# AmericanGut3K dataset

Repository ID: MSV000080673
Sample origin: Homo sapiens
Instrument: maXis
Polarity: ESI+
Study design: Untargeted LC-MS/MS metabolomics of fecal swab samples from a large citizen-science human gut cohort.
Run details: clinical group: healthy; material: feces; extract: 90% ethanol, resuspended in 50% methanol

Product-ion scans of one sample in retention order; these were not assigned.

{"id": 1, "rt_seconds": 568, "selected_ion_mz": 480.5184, "productMz": [98.9840,100.9865,117.0906,124.1198,124.9370,143.0992,151.1138,153.1019,170.1983,185.1323,239.0860,262.7077,267.1693,268.1847,275.1060,282.2665,283.1851,318.2130,366.1963,436.3513,438.3611,438.4038,448.8420,461.4429,465.3873,480.5145], "abundance": [25,7,4,8,10,8,8,6,6,6,6,7,6,8,7,11,7,6,11,5,5,8,6,7,6,100]}

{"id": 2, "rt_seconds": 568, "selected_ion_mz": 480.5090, "productMz": [80.9722,87.0423,98.9832,99.9888,100.9877,114.1381,115.1111,118.0939,131.0712,133.0857,153.1293,176.0773,198.2248,215.1169,217.1969,218.1325,229.2101,254.0513,256.2633,261.1718,281.2896,283.1847,284.2674,284.2912,311.1333,357.2257,365.3248,407.6822,424.1703,436.3682,461.2695,463.4353,466.3120,467.3591,478.4132,480.5114], "abundance": [3,9,21,3,3,4,3,3,3,3,4,3,3,3,3,5,3,3,8,2,2,4,3,2,3,3,2,5,3,3,4,3,2,2,2,100]}

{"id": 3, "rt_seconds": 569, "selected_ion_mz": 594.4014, "productMz": [77.0579,80.9735,81.0307,97.0625,98.9855,123.0816,127.0545,143.1172,145.0897,155.0678,177.1615,193.1950,214.9815,228.1911,241.1891,242.0906,255.2296,256.2228,281.1801,283.2627,295.2552,309.2762,310.3120,311.2928,325.3240,335.2943,341.2827,349.2756,355.0714,409.4055,537.0641,547.3943,579.3528,591.4211,592.6166,594.4019], "abundance": [7,9,19,9,7,8,8,9,8,10,9,7,9,7,6,7,10,11,11,10,6,16,33,8,7,6,9,7,7,6,11,9,8,14,9,100]}

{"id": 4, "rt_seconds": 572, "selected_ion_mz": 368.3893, "productMz": [93.0710,110.1058,125.0552,136.0451,163.1447,183.1855,184.1689,212.2456,252.0854,255.2098,281.8820,282.3171,349.3048,355.0620,362.7229,368.3929], "abundance": [4,4,5,5,4,5,4,7,3,4,3,3,14,3,3,100]}

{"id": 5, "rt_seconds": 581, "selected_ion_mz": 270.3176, "productMz": [85.0998,193.1528,229.0723,252.1938,270.3182], "abundance": [16,5,5,4,100]}

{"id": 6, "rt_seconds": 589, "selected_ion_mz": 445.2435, "productMz": [125.0596,149.1329,183.0643,286.0296,299.1619,328.2225,342.1875,385.3581,399.2483,400.1469,427.3510,429.0887,429.2122,443.3336,445.2395], "abundance": [5,5,6,3,3,5,4,4,14,5,4,4,5,42,100]}

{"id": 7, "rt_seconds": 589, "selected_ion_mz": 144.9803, "productMz": [121.9659,131.9619,144.9818], "abundance": [100,21,27]}

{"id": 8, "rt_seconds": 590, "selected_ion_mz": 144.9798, "productMz": [103.9515,121.9656,123.9679,131.9591,132.9516,144.9830], "abundance": [8,100,27,9,5,51]}

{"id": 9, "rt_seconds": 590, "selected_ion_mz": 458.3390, "productMz": [98.9836,201.1361,229.1923,311.2975,339.1416,370.2314,396.1718,405.2597,414.3852,455.4332], "abundance": [100,43,69,33,39,35,67,31,31,31]}

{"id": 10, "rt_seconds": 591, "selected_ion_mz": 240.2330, "productMz": [85.0997,97.0956,136.0746], "abundance": [55,100,68]}

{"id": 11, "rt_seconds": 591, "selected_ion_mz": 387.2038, "productMz": [99.0839,177.1085,199.1128,299.0993,299.1461,308.3449,331.3111,339.3432,371.2272,372.2184,384.1201,385.1135,385.2503,385.2944,387.1995], "abundance": [7,5,5,5,4,11,5,19,8,5,4,6,12,6,100]}

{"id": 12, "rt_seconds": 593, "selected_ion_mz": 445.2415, "productMz": [105.0701,109.1034,139.0798,163.0905,175.1413,184.1270,203.1788,223.0667,235.1582,272.1513,307.3044,341.1907,353.2438,373.1807,399.2398,400.2328,402.8842,425.3530,443.2216,443.2614,443.3339,445.2405], "abundance": [10,5,6,9,8,6,6,8,6,8,6,5,8,5,14,6,4,5,11,7,48,100]}

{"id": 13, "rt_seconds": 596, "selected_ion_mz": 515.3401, "productMz": [84.0403,87.0440,119.0947,134.0910,192.0010,202.1628,209.1049,263.2067,377.1947,457.3520,469.3156,472.9411,509.7480,512.3777,512.4114,512.5131,513.2551,513.3362,513.4055], "abundance": [73,66,100,56,51,63,54,61,46,71,56,51,51,88,59,80,73,41,51]}

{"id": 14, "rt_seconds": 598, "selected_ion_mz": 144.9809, "productMz": [121.9655,131.9607,144.9832], "abundance": [100,15,28]}

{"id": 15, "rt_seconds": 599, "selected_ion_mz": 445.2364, "productMz": [107.9657,121.1018,153.1654,176.0323,227.0640,261.2526,307.3022,344.2868,399.2391,400.2526,403.1815,431.0822,440.1676,442.2248,442.2585,442.4055,443.3018,443.3371,445.2384], "abundance": [7,14,12,11,8,10,7,10,25,9,7,7,7,8,13,8,25,69,100]}

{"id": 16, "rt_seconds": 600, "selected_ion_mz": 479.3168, "productMz": [87.0406,98.9852,116.9810,122.0950,123.0775,124.9396,133.0885,200.2024,220.1452,232.2115,239.1454,267.0106,267.1315,267.1767,268.1711,269.1771,270.3169,282.8073,285.1725,311.1550,313.2617,314.2729,340.2880,353.1653,380.1930,411.2412,436.3651,458.4479,465.3854,472.2756,476.4150,477.4167,479.3235], "abundance": [6,70,8,7,7,5,6,5,5,6,6,5,4,25,9,8,11,6,7,14,5,6,8,7,6,8,5,7,7,5,9,8,100]}

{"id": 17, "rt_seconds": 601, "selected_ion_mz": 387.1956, "productMz": [133.0843,141.1252,153.0511,189.0090,262.1831,267.1457,283.1534,338.7708,341.1934,342.2677,366.8649,385.0251,385.2538,385.3456,387.2005], "abundance": [7,7,4,4,4,6,6,4,11,4,6,4,35,4,100]}

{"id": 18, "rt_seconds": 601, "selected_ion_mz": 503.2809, "productMz": [89.0621,245.0843,331.8243,338.3219,339.2794,354.2295,367.2097,376.2164,381.1188,399.2270,400.2373,411.2713,443.3264,455.8769,457.2776,467.0211,501.3428,503.2852], "abundance": [3,2,3,3,3,4,3,3,3,3,3,3,4,4,23,4,11,100]}

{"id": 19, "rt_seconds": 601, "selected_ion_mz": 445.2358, "productMz": [340.3567,399.2336,400.2335,404.9720,427.6618,428.3513,429.0739,443.2487,443.2920,443.3317,445.2411], "abundance": [4,20,4,5,7,4,5,4,17,48,100]}

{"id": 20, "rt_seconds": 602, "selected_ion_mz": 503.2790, "productMz": [157.1706,265.1807,303.2078,305.2231,307.0235,327.2082,399.2215,411.2588,416.2286,438.1678,455.9816,457.2801,463.2515,465.4540,485.3492,499.8460,500.3709,500.4312,500.4866,501.2380,501.2788,501.3603,501.4271,503.2828], "abundance": [4,4,6,4,3,6,4,4,3,3,5,9,5,4,3,3,9,3,4,5,3,15,5,100]}

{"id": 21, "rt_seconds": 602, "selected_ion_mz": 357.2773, "productMz": [121.1015,122.0946,135.1171,145.1059,149.1379,161.1353,177.1335,181.1226,201.1417,201.1677,215.1784,223.1209,231.2154,247.1789,253.0969,256.2347,257.2295,261.1980,269.1266,298.3312,318.2571,338.3343,355.2475,357.2814], "abundance": [5,6,4,5,7,6,8,8,9,14,6,7,5,5,4,6,4,8,6,6,4,5,9,100]}

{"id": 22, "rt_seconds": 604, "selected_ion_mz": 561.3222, "productMz": [124.0839,126.0778,219.0990,253.1318,281.2749,282.2827,283.2778,284.2608,293.1409,298.2698,303.2296,306.1382,311.3229,341.1977,380.3612,399.2332,417.2494,450.3085,479.3243,479.3470,483.1176,499.1372,507.4146,512.4437,514.3765,515.3102,516.3318,517.7957,550.1425,556.7253,558.3811,558.4554,559.1633,559.3885,559.5239,561.3240], "abundance": [4,4,3,5,4,12,4,4,7,4,4,6,3,3,4,3,3,4,4,4,3,4,5,3,4,4,4,4,3,4,4,5,4,74,13,100]}

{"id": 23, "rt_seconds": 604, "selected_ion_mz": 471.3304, "productMz": [164.0096,273.2316,293.1554,293.2862,381.7897,396.3329,400.2496,430.3674,451.4290,463.8124,468.2357,468.3996,468.4500,469.3648,469.4745,471.3292], "abundance": [5,7,4,3,3,4,3,3,3,4,4,4,3,5,3,100]}

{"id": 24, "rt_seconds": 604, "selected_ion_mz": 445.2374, "productMz": [109.0984,151.1468,231.1447,242.2898,255.2310,270.2279,317.3281,329.1541,341.1918,342.1797,347.3477,385.3571,399.2281,400.2309,413.3362,419.4019,432.2207,442.3907,443.3288,443.4087,445.2434], "abundance": [7,7,6,8,6,5,11,9,5,7,11,6,9,14,6,6,5,5,64,7,100]}

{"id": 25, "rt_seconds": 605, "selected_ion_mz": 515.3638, "productMz": [84.0426,97.0993,98.9834,171.1384,200.8699,267.1704,283.2625,314.2343,382.7921,386.2149,393.2106,409.1512,411.2782,421.2239,436.9492,469.3217,470.3145,472.4083,513.3845,513.5043,515.3569], "abundance": [11,4,6,5,4,6,7,6,6,5,4,4,8,7,4,11,9,8,13,5,100]}

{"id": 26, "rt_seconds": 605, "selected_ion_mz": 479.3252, "productMz": [80.9421,90.9773,98.9836,115.9665,116.9952,119.9590,133.0861,159.1143,167.0833,211.2127,227.2108,230.1361,255.2814,256.2926,267.1736,283.2410,308.1996,311.1373,338.2446,421.3463,435.3562,435.8565,436.3647,449.3250,459.2905,477.0032,477.2695,477.3914,479.3240], "abundance": [5,7,100,7,20,6,8,5,5,5,6,8,5,8,15,5,5,7,5,6,13,4,16,5,5,8,9,4,100]}

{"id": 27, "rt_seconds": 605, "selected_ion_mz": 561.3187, "productMz": [84.0919,124.0851,135.1198,175.1417,282.2846,283.2704,327.3425,390.9631,470.3313,473.2824,473.3216,515.3171,545.5410,547.3301,558.4503,559.3829,559.4615,559.5093,559.5464,561.3270], "abundance": [7,5,4,6,10,5,4,5,5,5,6,17,4,4,6,95,6,9,9,100]}

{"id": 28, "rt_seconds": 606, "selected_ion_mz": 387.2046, "productMz": [147.0743,233.1871,283.2621,325.1426,333.1449,341.1984,342.1851,355.0277,370.3446,385.2506,385.2919,387.2010], "abundance": [5,5,5,5,3,8,3,4,4,14,12,100]}

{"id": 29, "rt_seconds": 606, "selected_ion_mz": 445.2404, "productMz": [84.0314,107.9652,133.0876,168.0755,175.1062,181.0528,202.1485,209.1373,239.2568,305.1712,311.1821,341.1682,344.0363,359.0261,367.1853,387.3647,399.1904,399.2408,400.2442,405.3092,427.1450,427.3522,437.7740,441.9348,443.3058,443.3351,445.2408], "abundance": [4,4,7,4,5,7,6,4,3,3,3,3,3,4,4,3,5,10,3,3,3,4,3,5,18,23,100]}

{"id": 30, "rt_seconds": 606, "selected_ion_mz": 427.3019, "productMz": [132.9964,159.1188,165.0911,195.1135,217.8393,239.0572,313.1857,392.0731,394.2148,407.2630,425.2175,425.2650,425.4480,427.3028], "abundance": [4,4,5,5,5,4,3,5,3,5,6,3,4,100]}

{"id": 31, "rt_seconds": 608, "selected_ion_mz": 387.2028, "productMz": [109.0597,123.1180,216.0285,229.9213,282.8475,283.1477,287.1340,323.9647,341.2041,342.9714,371.2144,383.3916,385.2163,385.2539,387.1999], "abundance": [4,7,5,3,5,6,4,5,11,4,4,7,6,25,100]}

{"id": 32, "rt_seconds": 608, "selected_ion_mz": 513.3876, "productMz": [80.9714,124.1151,133.0294,147.0398,239.1532,255.2334,311.1862,405.2383,411.3117,431.2332,445.2413,470.3082,471.7969,497.3590,497.4583,510.1899,510.3538,510.4196,511.2104,511.4281,511.4981,511.5321,513.3880], "abundance": [22,34,49,84,35,18,35,22,19,30,33,34,26,38,38,25,29,44,31,19,20,25,100]}

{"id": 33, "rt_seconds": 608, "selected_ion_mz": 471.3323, "productMz": [119.0911,147.1181,158.1064,202.2112,239.1130,271.3240,284.1695,426.3134,452.4548,468.4166,468.5486,469.3627,471.3316], "abundance": [7,6,6,5,8,4,4,5,5,8,3,4,100]}

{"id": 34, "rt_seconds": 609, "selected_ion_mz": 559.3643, "productMz": [84.0439,88.0457,89.0596,109.1014,124.0838,157.1220,158.9583,183.1000,184.0595,197.0739,203.1067,203.1835,288.2313,386.1512,411.2709,464.2933,473.2841,479.3312,511.8590,513.3738,515.3068,516.3185,539.2124,556.4117,556.6016,557.3318,557.4365,557.8171], "abundance": [78,66,54,78,76,78,71,88,85,49,73,49,51,51,71,88,41,59,51,49,59,76,66,100,46,46,63,44]}

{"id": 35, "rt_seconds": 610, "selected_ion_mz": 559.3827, "productMz": [87.0426,115.0789,124.0888,137.1299,156.1805,160.1229,171.1392,173.0925,184.0696,203.1351,208.1021,215.1416,244.1665,314.2062,341.1917,415.2392,447.3788,457.2714,473.2475,477.1972,485.3961,513.3389,515.3115,515.4476,516.3139,519.0599,525.3043,542.5200,556.3712,556.4318,556.5727,557.0952,557.3368,557.3758,557.4240,559.3784], "abundance": [13,4,9,5,5,3,5,4,5,7,3,5,4,3,3,2,4,3,2,3,3,4,16,4,3,5,2,3,14,4,3,3,3,8,3,100]}

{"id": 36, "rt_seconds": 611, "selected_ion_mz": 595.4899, "productMz": [87.0410,133.0835,137.1341,171.0667,203.1238,207.1282,214.1478,215.1828,285.2736,310.3116,337.3272,360.2808,362.9932,363.2748,371.2160,409.2954,437.2600,454.3728,483.1662,487.3120,499.4837,505.3247,573.3970,581.5080,583.8871,591.8594,592.3909,592.5078,593.1929,593.3724,593.4305,593.5834,593.7465,595.4916], "abundance": [12,9,8,8,6,5,9,8,5,8,6,5,7,5,7,5,5,6,4,4,5,6,4,8,6,7,7,7,9,4,4,6,11,100]}

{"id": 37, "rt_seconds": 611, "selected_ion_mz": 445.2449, "productMz": [84.0433,97.0658,187.1442,255.2285,341.1822,371.2316,383.2881,399.2356,400.2264,401.2357,443.2990,443.3344], "abundance": [12,11,11,9,14,7,8,19,10,22,35,100]}

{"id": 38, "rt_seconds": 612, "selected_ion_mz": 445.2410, "productMz": [139.0737,157.1238,167.8873,237.0252,290.2931,295.1917,315.2112,359.3257,371.2982,372.2272,399.2048,399.2426,400.2379,401.2451,403.3425,418.0643,431.2112,441.7930,443.2917,443.3281,443.4622,445.2416], "abundance": [6,5,5,5,6,6,5,5,4,4,6,11,4,5,3,6,6,5,24,29,5,100]}

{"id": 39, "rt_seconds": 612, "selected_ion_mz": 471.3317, "productMz": [211.0772,246.1076,255.2303,290.2534,308.8053,313.2713,327.2985,427.3785,453.3413,463.7565,468.2401,468.5262,469.3968,471.3299], "abundance": [4,5,6,4,5,6,4,5,4,4,7,5,9,100]}

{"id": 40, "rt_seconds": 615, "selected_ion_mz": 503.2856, "productMz": [105.8746,124.9914,157.1001,168.0419,191.1238,227.7606,310.2792,334.9961,349.2698,383.1153,399.2325,437.1833,447.2793,456.2182,457.2761,458.3781,501.3049,501.3343,503.2840], "abundance": [5,3,4,5,3,5,4,4,3,4,3,3,3,3,10,3,4,5,100]}
